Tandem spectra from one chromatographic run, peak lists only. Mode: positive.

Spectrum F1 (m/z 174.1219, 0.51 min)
MZ rel_int
87.044 10
98.973 3
105.931 4
107.048 5
112.074 8
114.046 5
114.966 4
143.080 4
146.961 4
166.037 5
167.052 4
174.121 100

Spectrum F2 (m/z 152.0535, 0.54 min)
MZ rel_int
86.986 9
89.056 27
107.068 10
108.043 9
124.071 7
129.056 8
130.019 7
133.073 8
135.029 7
138.018 12
152.057 100

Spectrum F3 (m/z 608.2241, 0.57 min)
MZ rel_int
122.021 7
124.035 7
126.054 23
138.054 100
139.056 8
167.996 7
168.064 51
169.066 10
170.077 7
182.047 20
186.070 7
200.056 7
206.098 17
244.010 8
266.064 7
269.096 8
279.080 7
287.123 7
299.060 10
302.990 8
308.130 8
328.031 7
328.142 8
347.130 7
350.110 7
381.050 10
385.119 20
386.129 10
403.096 15
403.137 90
404.138 19
409.197 14
410.180 11
447.046 8
458.972 9
590.221 12

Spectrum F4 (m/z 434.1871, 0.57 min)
MZ rel_int
85.061 4
86.088 6
122.059 5
127.116 6
162.057 9
167.001 5
169.066 6
169.097 11
183.106 7
188.090 5
201.043 5
210.077 5
215.029 10
223.094 5
236.961 6
245.044 5
252.048 6
255.087 6
264.071 7
266.102 5
274.175 6
312.058 5
316.146 6
363.117 6
374.166 11
390.937 7
397.999 6
398.190 5
398.890 5
408.195 5
409.080 5
415.204 7
417.162 5
431.948 5
432.187 8
434.185 100

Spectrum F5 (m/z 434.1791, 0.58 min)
MZ rel_int
124.071 26
127.088 100
128.086 27
137.082 30
167.053 30
169.095 54
172.044 34
174.084 29
175.047 27
176.088 30
187.094 28
201.070 55
202.116 36
203.023 31
211.109 47
223.165 27
240.167 37
244.989 27
253.060 35
255.154 27
257.087 35
272.143 33
296.043 28
306.139 34
307.060 34
323.161 54
388.949 29
390.164 29
392.182 62
396.050 29
416.159 34
418.176 33
419.099 37
419.165 28
432.162 35
432.215 27

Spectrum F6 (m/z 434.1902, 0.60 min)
MZ rel_int
103.957 6
117.994 6
131.062 5
139.091 6
150.055 5
163.047 6
168.061 5
169.093 9
183.048 7
183.112 4
192.094 5
198.167 6
199.058 4
209.036 6
217.064 7
226.064 4
236.099 5
253.042 5
257.199 5
267.187 6
269.046 6
271.053 5
271.129 6
289.167 4
295.071 4
306.130 9
308.128 5
322.042 5
322.141 4
323.159 5
392.179 12
409.051 4
411.094 6
418.169 8
431.211 5
434.191 100

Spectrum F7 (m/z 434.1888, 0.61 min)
MZ rel_int
111.095 4
113.112 5
141.105 4
142.040 5
146.161 4
169.099 8
173.036 4
180.151 4
182.123 5
188.061 5
201.069 7
212.876 4
213.091 9
223.058 5
234.005 4
239.186 4
246.133 5
259.093 6
268.115 4
272.143 7
278.038 4
289.189 6
305.045 4
306.134 6
312.151 4
326.034 4
335.118 5
342.004 6
350.171 4
353.024 4
355.177 4
373.172 6
376.182 4
392.182 8
398.144 4
434.191 100

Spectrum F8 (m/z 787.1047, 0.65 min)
MZ rel_int
289.943 4
393.972 6
477.992 4
540.005 11
622.026 100
623.040 17

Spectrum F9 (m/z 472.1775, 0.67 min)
MZ rel_int
117.099 8
120.081 71
130.050 12
130.109 8
149.016 8
156.097 10
161.079 8
166.086 100
167.087 7
173.094 8
174.108 8
185.099 9
197.076 9
212.091 8
222.040 7
242.138 10
245.952 8
246.035 12
246.077 8
269.062 8
271.152 11
272.104 8
275.268 8
280.135 9
282.082 8
292.078 8
296.828 7
297.045 10
307.114 12
310.100 9
341.220 12
439.175 7
447.968 11
456.941 9
469.215 9
470.162 7

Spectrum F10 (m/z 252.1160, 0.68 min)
MZ rel_int
84.079 44
87.041 35
101.061 38
120.080 100
134.061 34
143.056 47
150.052 31
152.073 68
156.951 37
160.075 32
162.052 26
166.082 100
167.079 40
170.055 49
170.964 41
171.022 37
176.075 35
193.073 50
200.060 37
205.137 49
216.094 32
235.146 71
236.140 35
241.055 29
250.142 38

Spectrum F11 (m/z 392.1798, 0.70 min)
MZ rel_int
84.043 7
97.023 4
104.060 11
115.045 6
120.080 56
148.060 5
166.087 100
167.088 27
195.900 5
198.106 7
200.081 5
200.128 8
209.090 6
213.073 9
220.070 5
224.075 4
226.075 8
227.102 41
228.068 6
234.128 7
239.091 7
249.074 7
256.046 10
288.050 6
288.927 9
289.054 6
300.020 9
303.055 5
305.335 7
305.965 5
343.007 6
375.117 6
376.163 7
390.178 4

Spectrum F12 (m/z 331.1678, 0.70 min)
MZ rel_int
120.080 100
121.082 6
131.045 5
135.043 4
147.108 5
149.058 7
151.125 4
166.084 85
167.055 4
167.087 14
186.109 4
214.111 8
226.151 4
235.095 5
268.066 4
270.991 5
277.098 5
286.085 4
313.179 5
324.902 5

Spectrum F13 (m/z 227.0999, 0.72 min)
MZ rel_int
83.082 7
84.047 13
87.041 18
112.047 8
113.926 6
116.070 20
120.079 13
120.984 8
121.085 6
133.085 8
134.089 12
146.064 8
154.022 9
161.964 9
163.083 8
164.100 14
165.102 7
166.085 13
167.020 6
176.113 7
181.041 9
181.099 60
182.098 13
184.059 6
185.040 12
186.957 10
199.106 6
204.963 6
205.070 9
208.057 8
209.093 87
210.112 19
211.052 8
217.951 7
225.053 14
227.102 100

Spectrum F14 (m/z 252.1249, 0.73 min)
MZ rel_int
87.043 6
120.076 6
133.085 5
135.027 5
135.059 4
141.022 5
141.053 8
142.050 10
152.070 18
166.087 50
167.085 7
176.037 8
191.088 4
193.117 4
208.099 9
208.982 4
209.090 6
216.062 5
223.040 4
233.013 4
233.080 4
234.108 5
236.091 4
252.122 100

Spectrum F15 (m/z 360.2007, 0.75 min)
MZ rel_int
77.039 6
120.079 78
121.079 5
129.064 8
131.048 8
139.038 6
149.053 14
156.957 7
158.065 7
166.084 100
167.091 14
168.096 5
177.095 5
179.082 6
195.121 66
198.100 6
199.107 9
211.136 7
212.021 6
227.039 5
227.159 6
228.041 7
232.005 6
239.042 7
243.093 5
257.137 6
273.113 5
274.017 6
294.948 5
313.066 6
328.889 7
332.983 8
333.063 7
358.095 6
358.158 5
358.206 6

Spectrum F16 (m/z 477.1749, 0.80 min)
MZ rel_int
110.056 8
120.083 8
144.992 7
146.062 10
153.066 7
166.054 7
175.020 10
184.939 6
200.059 12
204.993 8
205.089 9
212.049 8
218.070 13
227.957 6
228.969 8
231.083 8
237.095 6
242.099 16
252.989 6
258.068 39
269.039 14
271.050 7
275.163 11
276.027 6
276.073 39
294.084 16
305.044 6
331.117 7
336.999 8
337.143 6
341.114 6
347.108 14
369.963 7
459.171 15
464.063 7
477.181 100

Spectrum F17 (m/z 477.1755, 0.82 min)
MZ rel_int
128.001 15
137.983 5
146.008 4
152.067 5
183.998 5
187.023 6
188.015 6
210.040 13
217.099 8
228.060 6
230.077 6
242.098 9
247.040 6
253.067 8
255.078 9
256.121 6
258.063 37
258.104 5
259.100 7
260.070 5
261.024 4
276.075 59
277.086 9
290.125 7
291.200 6
304.116 5
311.138 5
360.024 6
360.131 5
405.722 5
413.983 6
441.150 5
458.157 5
458.206 7
461.177 5
477.173 100

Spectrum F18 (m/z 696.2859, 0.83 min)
MZ rel_int
200.061 9
258.064 21
276.073 40
459.163 9
477.175 100
478.174 9
482.148 4
493.152 6

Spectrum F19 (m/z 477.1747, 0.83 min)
MZ rel_int
126.050 8
127.990 6
130.001 6
136.070 7
156.033 7
200.059 21
202.115 6
203.026 6
204.084 6
209.911 6
212.105 6
218.069 19
228.057 11
240.046 12
242.031 8
242.096 30
246.013 7
253.050 8
258.067 56
259.073 9
276.074 82
277.081 7
278.069 6
279.082 6
280.059 7
292.046 10
294.096 13
295.091 9
300.044 7
330.173 6
360.131 9
459.161 11
460.033 8
461.188 14
475.216 8
477.173 100

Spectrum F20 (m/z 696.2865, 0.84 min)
MZ rel_int
174.003 4
200.060 12
228.055 5
228.143 5
243.116 4
258.065 29
259.061 8
264.080 6
276.075 34
281.039 4
294.089 12
347.115 5
388.124 8
459.170 7
477.174 100
478.179 27

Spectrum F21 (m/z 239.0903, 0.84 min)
MZ rel_int
101.058 26
103.053 30
105.066 26
120.078 22
120.144 22
127.998 56
132.079 31
133.084 100
134.055 20
142.084 24
146.008 34
146.058 51
156.076 30
175.103 39
178.098 28
184.099 31
192.112 43
194.115 21
197.021 31
200.059 30
202.100 28
203.066 21
203.099 21
211.033 18
219.075 18
220.114 38
221.073 22
221.116 52
222.071 46
222.111 44
223.054 22

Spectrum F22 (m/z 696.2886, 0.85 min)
MZ rel_int
128.002 6
200.062 5
228.047 7
258.066 17
276.078 32
277.077 9
294.086 5
299.095 4
412.157 4
476.112 4
477.177 100
478.182 12
480.170 5
522.605 4

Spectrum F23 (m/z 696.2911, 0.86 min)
MZ rel_int
258.065 24
276.075 33
466.122 4
475.143 5
477.174 100
478.180 20
479.179 12

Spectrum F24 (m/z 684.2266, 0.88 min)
MZ rel_int
98.057 6
128.003 14
186.006 8
218.063 7
226.020 6
236.087 6
254.995 9
258.068 27
265.064 9
276.072 28
277.079 13
297.118 7
329.063 7
366.043 7
370.375 6
385.163 6
408.120 6
412.089 6
431.997 8
453.207 9
459.170 15
463.191 13
464.113 6
464.197 6
465.119 8
466.160 22
467.160 6
474.132 7
477.177 100
478.188 12
479.144 6
483.169 6
488.124 6
497.108 7
540.560 7
623.028 6

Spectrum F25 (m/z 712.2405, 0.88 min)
MZ rel_int
167.090 9
185.007 8
199.954 9
200.064 8
202.104 12
203.109 12
220.108 12
226.018 28
228.055 8
232.978 9
241.938 8
256.028 12
257.030 8
258.056 10
272.013 9
274.035 36
276.067 9
288.010 8
292.047 10
294.086 8
302.091 9
345.072 8
352.200 9
407.001 11
434.174 9
457.136 9
475.134 17
477.176 13
482.192 11
492.145 14
493.105 12
493.149 100
494.153 24
495.120 12
498.205 8
538.091 9

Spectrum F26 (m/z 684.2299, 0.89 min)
MZ rel_int
171.965 4
200.057 11
203.051 6
218.068 8
220.115 10
223.838 5
242.097 6
244.066 5
256.030 7
257.025 7
258.063 18
260.076 4
262.087 7
265.058 10
266.063 6
276.070 28
277.068 5
294.083 7
312.976 4
313.249 7
339.089 5
353.044 6
379.107 4
405.103 6
422.417 6
459.168 9
461.197 8
463.176 8
466.116 6
466.159 26
467.101 6
477.175 100
478.176 20
481.164 6
486.493 4
668.250 6

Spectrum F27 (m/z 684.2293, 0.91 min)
MZ rel_int
91.994 6
101.047 5
128.005 6
152.055 6
203.026 6
218.067 14
231.063 5
242.085 7
247.048 9
258.063 34
276.071 26
277.077 11
329.882 5
331.215 5
336.095 6
347.111 7
360.048 5
361.986 5
384.917 5
388.133 6
405.096 5
458.908 5
459.180 7
462.215 6
463.195 12
465.112 12
466.155 27
467.162 5
471.108 6
475.150 6
477.033 10
477.172 100
478.181 40
479.174 17
492.137 6
547.179 6

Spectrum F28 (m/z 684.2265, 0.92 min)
MZ rel_int
128.003 7
199.970 4
200.059 9
202.003 5
216.033 5
230.037 5
236.084 6
244.033 5
247.052 8
248.055 8
258.063 22
263.985 4
265.058 13
276.074 12
277.077 8
279.952 4
294.089 5
345.147 4
430.176 6
459.170 11
464.087 5
466.159 29
467.162 6
477.176 100
478.180 18
479.192 5
480.161 5
481.097 5
498.173 5
498.950 4

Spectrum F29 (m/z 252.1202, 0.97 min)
MZ rel_int
79.018 8
81.033 9
96.017 8
100.966 5
101.059 6
107.087 7
126.051 6
142.993 7
152.069 24
153.071 8
154.072 8
160.994 4
162.054 6
166.084 9
175.010 6
178.901 4
189.105 4
195.979 5
205.001 5
206.118 4
207.087 5
210.017 7
215.029 5
222.103 5
222.998 7
228.023 9
229.959 8
233.051 4
241.013 6
244.116 7
252.121 100

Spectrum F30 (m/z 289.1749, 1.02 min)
MZ rel_int
81.067 6
98.094 7
101.056 7
113.961 6
114.062 8
126.064 8
126.092 15
127.097 8
136.061 10
138.091 9
143.113 6
144.077 7
144.101 64
145.102 19
154.088 18
154.942 7
155.078 8
159.008 6
162.022 7
171.110 8
184.101 7
186.091 17
186.876 9
189.101 13
195.087 7
206.989 7
214.084 21
227.194 16
229.109 17
242.099 8
243.111 10
244.045 7
270.097 8
271.108 9
272.111 8
289.176 100

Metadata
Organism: Homo sapiens
Acquired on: maXis impact HD
Study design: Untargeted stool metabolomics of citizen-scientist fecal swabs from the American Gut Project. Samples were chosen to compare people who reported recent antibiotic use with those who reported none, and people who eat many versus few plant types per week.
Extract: 90% ethanol-water
Method: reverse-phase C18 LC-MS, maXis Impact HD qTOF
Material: stool (fecal swab)
Project: American Gut Phase 1 - Metabolomics
